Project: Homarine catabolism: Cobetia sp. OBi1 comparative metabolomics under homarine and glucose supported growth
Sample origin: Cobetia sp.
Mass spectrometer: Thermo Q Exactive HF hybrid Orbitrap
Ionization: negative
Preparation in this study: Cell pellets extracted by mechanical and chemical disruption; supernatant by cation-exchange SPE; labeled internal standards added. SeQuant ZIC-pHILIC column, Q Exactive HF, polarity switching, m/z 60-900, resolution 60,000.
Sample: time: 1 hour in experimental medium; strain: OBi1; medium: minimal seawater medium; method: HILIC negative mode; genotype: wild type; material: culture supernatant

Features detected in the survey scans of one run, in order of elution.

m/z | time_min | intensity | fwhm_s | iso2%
148.062 | 19.24 | 6.2e4 | 12 | -
102.019 | 19.24 | 5.7e4 | 9 | -
103.039 | 19.24 | 5.6e4 | 19 | -
172.007 | 19.25 | 8.4e4 | 61 | -
116.034 | 19.25 | 8.4e4 | 34 | -
180.078 | 19.30 | 8.1e4 | 27 | -
241.085 | 19.30 | 7.9e4 | 24 | -
176.058 | 19.30 | 7.2e4 | 10 | -
123.030 | 19.30 | 7.1e4 | 12 | -
246.100 | 19.30 | 6.2e4 | 6 | -
134.985 | 19.30 | 6.2e4 | 13 | -
93.019 | 19.30 | 6.1e4 | 9 | -
119.035 | 19.30 | 5.6e4 | 6 | -
97.040 | 19.32 | 3.8e5 | 85 | -
127.014 | 19.32 | 5.7e4 | 33 | -
182.057 | 19.32 | 5.3e4 | 12 | -
117.928 | 19.33 | 6.1e4 | 39 | -
332.898 | 19.33 | 6.1e4 | 4 | -
190.062 | 19.33 | 5.5e4 | 8 | -
112.985 | 19.39 | 6.1e4 | 8 | -
196.935 | 19.39 | 5.8e4 | 12 | -
76.003 | 19.41 | 1.9e5 | 12 | -
76.987 | 19.41 | 1.5e5 | 4 | -
204.089 | 19.41 | 1.3e5 | 5 | -
125.035 | 19.43 | 3.8e5 | 7 | -
152.046 | 19.43 | 3.0e5 | 5 | -
137.035 | 19.43 | 2.5e5 | 11 | -
178.062 | 19.43 | 1.9e5 | 4 | -
94.004 | 19.43 | 1.3e5 | 7 | -
151.062 | 19.43 | 1.2e5 | 4 | -
94.040 | 19.43 | 1.0e5 | 6 | -
115.050 | 19.43 | 7.1e4 | 24 | -
102.019 | 19.43 | 6.7e4 | 8 | -
188.954 | 19.43 | 5.9e4 | 47 | -
61.027 | 19.46 | 7.1e4 | 22 | -
87.019 | 19.47 | 1.8e5 | 202 | -
99.055 | 19.50 | 6.5e4 | 37 | -
107.037 | 19.52 | 7.7e4 | 8 | -
206.163 | 19.54 | 9.0e4 | 12 | -
234.100 | 19.55 | 6.1e4 | 7 | -
